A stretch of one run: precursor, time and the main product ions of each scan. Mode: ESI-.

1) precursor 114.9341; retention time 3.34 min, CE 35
mass/charge  rel. int. (%)
50.9204  5
52.7353  6
52.8084  5
68.3561  5
72.7143  5
73.4258  5
75.7867  6
97.9307  100
114.9333  75

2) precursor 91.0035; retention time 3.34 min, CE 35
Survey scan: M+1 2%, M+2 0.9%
mass/charge  rel. int. (%)
57.1015  80
57.2256  85
61.0713  65
64.8095  76
69.4485  75
70.2438  69
72.9924  100
82.7725  79
83.2463  76

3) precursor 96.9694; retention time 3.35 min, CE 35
mass/charge  rel. int. (%)
78.9585  99
79.9568  100

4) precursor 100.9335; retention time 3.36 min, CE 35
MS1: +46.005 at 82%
mass/charge  rel. int. (%)
58.2737  83
60.3346  77
83.5189  97
88.8141  86
91.0795  100

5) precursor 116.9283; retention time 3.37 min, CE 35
mass/charge  rel. int. (%)
73.0288  1
99.9252  100
100.9252  1
116.9278  96

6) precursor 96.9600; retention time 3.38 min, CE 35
mass/charge  rel. int. (%)
78.9585  34
79.9567  37
96.9594  100

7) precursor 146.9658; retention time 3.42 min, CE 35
mass/charge  rel. int. (%)
61.9878  100
89.0238  10
90.0307  7
91.9407  6
100.9251  7
102.9314  29
102.9482  8
112.1201  6
117.8761  6
117.9182  8
131.0697  7

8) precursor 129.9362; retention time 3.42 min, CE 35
mass/charge  rel. int. (%)
58.0662  13
61.9878  100
88.0396  55
127.0574  13

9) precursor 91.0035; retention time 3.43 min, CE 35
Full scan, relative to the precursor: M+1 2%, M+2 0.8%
mass/charge  rel. int. (%)
52.7869  77
54.3723  85
54.4740  81
55.0521  86
56.7371  91
83.9878  100

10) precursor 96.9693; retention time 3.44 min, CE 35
mass/charge  rel. int. (%)
78.9585  90
79.9567  100

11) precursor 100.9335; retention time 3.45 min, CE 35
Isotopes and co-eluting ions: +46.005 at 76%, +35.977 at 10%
mass/charge  rel. int. (%)
68.0341  93
75.7398  96
75.9010  100
81.1008  99

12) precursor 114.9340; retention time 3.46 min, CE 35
mass/charge  rel. int. (%)
52.8880  6
54.4235  7
63.5843  6
92.4448  6
97.9307  92
111.3549  6
114.9333  100

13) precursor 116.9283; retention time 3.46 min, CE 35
mass/charge  rel. int. (%)
73.0288  1
99.9251  100
100.9251  1
116.9278  96

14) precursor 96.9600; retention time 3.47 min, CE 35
mass/charge  rel. int. (%)
78.9585  32
79.9567  35
96.9595  100

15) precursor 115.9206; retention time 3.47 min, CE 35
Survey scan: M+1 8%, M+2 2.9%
mass/charge  rel. int. (%)
74.0240  2
99.9251  100
105.0943  2
115.9199  79

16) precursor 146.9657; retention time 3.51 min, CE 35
mass/charge  rel. int. (%)
61.9878  100
89.0235  8
100.9251  10
102.9311  26
102.9478  12
136.8268  5

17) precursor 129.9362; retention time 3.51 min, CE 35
mass/charge  rel. int. (%)
52.2909  13
54.8103  13
55.7559  14
56.8601  19
61.9878  100
64.5519  13
71.4693  13
73.6024  13
75.2566  12
87.4520  13
88.0396  62
101.2523  14
112.0394  20
125.4960  15

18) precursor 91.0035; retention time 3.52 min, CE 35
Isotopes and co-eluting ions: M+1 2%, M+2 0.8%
mass/charge  rel. int. (%)
64.2944  84
72.9925  100

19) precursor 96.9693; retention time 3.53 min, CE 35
mass/charge  rel. int. (%)
78.9584  87
79.9567  100

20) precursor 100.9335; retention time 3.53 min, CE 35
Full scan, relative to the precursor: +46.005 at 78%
mass/charge  rel. int. (%)
53.7106  78
55.6086  85
64.2481  80
68.2749  73
98.4462  100

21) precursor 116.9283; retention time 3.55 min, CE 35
mass/charge  rel. int. (%)
73.0287  1
99.9251  100
100.9252  1
116.9278  97

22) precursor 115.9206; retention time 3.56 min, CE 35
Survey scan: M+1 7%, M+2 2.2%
mass/charge  rel. int. (%)
83.0948  2
83.9303  4
98.0240  4
99.9252  100
115.9200  90

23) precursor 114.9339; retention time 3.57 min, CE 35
mass/charge  rel. int. (%)
61.0155  6
85.0449  5
95.9913  5
97.9307  100
114.9333  86

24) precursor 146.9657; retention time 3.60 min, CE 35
mass/charge  rel. int. (%)
61.9878  100
94.0627  7
100.9331  9
102.9313  32
102.9371  8
102.9407  6
102.9481  16
144.9103  6

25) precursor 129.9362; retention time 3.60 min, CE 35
mass/charge  rel. int. (%)
61.9878  100
64.0048  13
88.0397  38

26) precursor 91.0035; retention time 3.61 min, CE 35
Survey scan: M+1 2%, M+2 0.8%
mass/charge  rel. int. (%)
69.0265  100
75.9359  89
77.0824  95

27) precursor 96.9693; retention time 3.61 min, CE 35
mass/charge  rel. int. (%)
78.9585  90
79.9568  100

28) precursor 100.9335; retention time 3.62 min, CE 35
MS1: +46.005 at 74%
mass/charge  rel. int. (%)
58.8387  93
60.8093  93
63.7595  96
93.4793  90
93.8436  100

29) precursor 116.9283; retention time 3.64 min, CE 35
mass/charge  rel. int. (%)
73.0288  2
99.9251  100
100.9250  2
116.9278  98

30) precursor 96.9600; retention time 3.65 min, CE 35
mass/charge  rel. int. (%)
78.9585  34
79.9568  36
96.9595  100

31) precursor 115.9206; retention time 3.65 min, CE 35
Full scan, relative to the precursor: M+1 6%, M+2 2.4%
mass/charge  rel. int. (%)
52.9613  3
62.9080  2
74.0240  3
98.0238  4
99.0092  3
99.9251  100
115.9200  94

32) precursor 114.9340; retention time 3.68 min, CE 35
mass/charge  rel. int. (%)
52.7455  8
58.2911  6
61.5067  7
92.5648  6
97.9307  100
101.0499  7
111.4080  7
114.9333  93

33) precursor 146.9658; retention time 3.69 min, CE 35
mass/charge  rel. int. (%)
61.9878  100
100.9326  13
102.9312  34
102.9370  10
102.9481  11
142.8295  9

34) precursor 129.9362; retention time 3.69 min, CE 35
mass/charge  rel. int. (%)
61.9878  100
88.0396  69
88.0824  17
100.0013  18
109.0057  16

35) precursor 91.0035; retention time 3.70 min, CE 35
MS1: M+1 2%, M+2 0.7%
mass/charge  rel. int. (%)
50.0912  100
52.3746  96
68.0197  99
75.1215  99
83.5746  92
85.5880  96

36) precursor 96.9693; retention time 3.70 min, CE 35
mass/charge  rel. int. (%)
78.9584  83
79.9567  100

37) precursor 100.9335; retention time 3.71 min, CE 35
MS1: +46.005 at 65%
mass/charge  rel. int. (%)
71.2559  100
73.3483  93
97.5890  93

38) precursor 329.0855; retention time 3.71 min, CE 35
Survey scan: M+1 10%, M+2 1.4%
mass/charge  rel. int. (%)
61.9878  100
102.9329  33
146.9225  18
266.7801  4

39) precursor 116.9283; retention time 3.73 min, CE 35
mass/charge  rel. int. (%)
73.0288  2
99.9251  97
100.9251  1
116.9278  100

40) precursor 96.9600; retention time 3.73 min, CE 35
mass/charge  rel. int. (%)
78.9585  34
79.9567  37
96.9594  100

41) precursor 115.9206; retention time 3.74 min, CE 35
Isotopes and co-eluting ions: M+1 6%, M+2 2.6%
mass/charge  rel. int. (%)
55.0865  3
83.9301  3
99.9251  100
115.9199  88

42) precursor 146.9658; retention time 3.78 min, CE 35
mass/charge  rel. int. (%)
61.9878  100
89.0237  10
100.9250  9
101.0045  8
102.9315  35
102.9372  15

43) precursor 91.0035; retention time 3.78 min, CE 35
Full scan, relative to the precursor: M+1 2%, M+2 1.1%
mass/charge  rel. int. (%)
58.3565  100
58.8485  90

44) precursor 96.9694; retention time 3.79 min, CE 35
mass/charge  rel. int. (%)
78.9585  97
79.9568  100

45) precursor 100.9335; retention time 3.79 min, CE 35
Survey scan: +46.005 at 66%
mass/charge  rel. int. (%)
67.0977  91
69.5991  91
89.8639  100
94.5284  97

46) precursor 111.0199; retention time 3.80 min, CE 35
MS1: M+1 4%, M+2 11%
mass/charge  rel. int. (%)
51.8189  10
54.7742  10
59.3257  12
65.7417  11
78.9585  73
111.0193  100

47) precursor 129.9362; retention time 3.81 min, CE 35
mass/charge  rel. int. (%)
61.9879  100
88.0398  74
123.8993  15

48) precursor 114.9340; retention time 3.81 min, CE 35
mass/charge  rel. int. (%)
50.8034  8
60.0803  6
61.5038  6
66.3371  6
72.3497  7
97.9307  91
107.4935  7
114.9333  100

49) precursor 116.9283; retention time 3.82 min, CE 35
mass/charge  rel. int. (%)
73.0288  1
99.9252  97
100.9250  2
116.9278  100

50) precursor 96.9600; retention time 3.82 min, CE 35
mass/charge  rel. int. (%)
78.9585  34
79.9568  37
96.9595  100

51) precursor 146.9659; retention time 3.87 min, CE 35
mass/charge  rel. int. (%)
61.9878  100
72.0357  8
75.9751  9
87.1012  9
100.9252  15
100.9328  12
102.9313  29
102.9370  10
102.9480  11
114.1502  8
123.0339  8
123.8829  7

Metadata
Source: Homo sapiens
MS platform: Thermo Fusion Tribrid Orbitrap
Material: colon biopsy
Treatment: before FMT-AID
Clinical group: ulcerative colitis
This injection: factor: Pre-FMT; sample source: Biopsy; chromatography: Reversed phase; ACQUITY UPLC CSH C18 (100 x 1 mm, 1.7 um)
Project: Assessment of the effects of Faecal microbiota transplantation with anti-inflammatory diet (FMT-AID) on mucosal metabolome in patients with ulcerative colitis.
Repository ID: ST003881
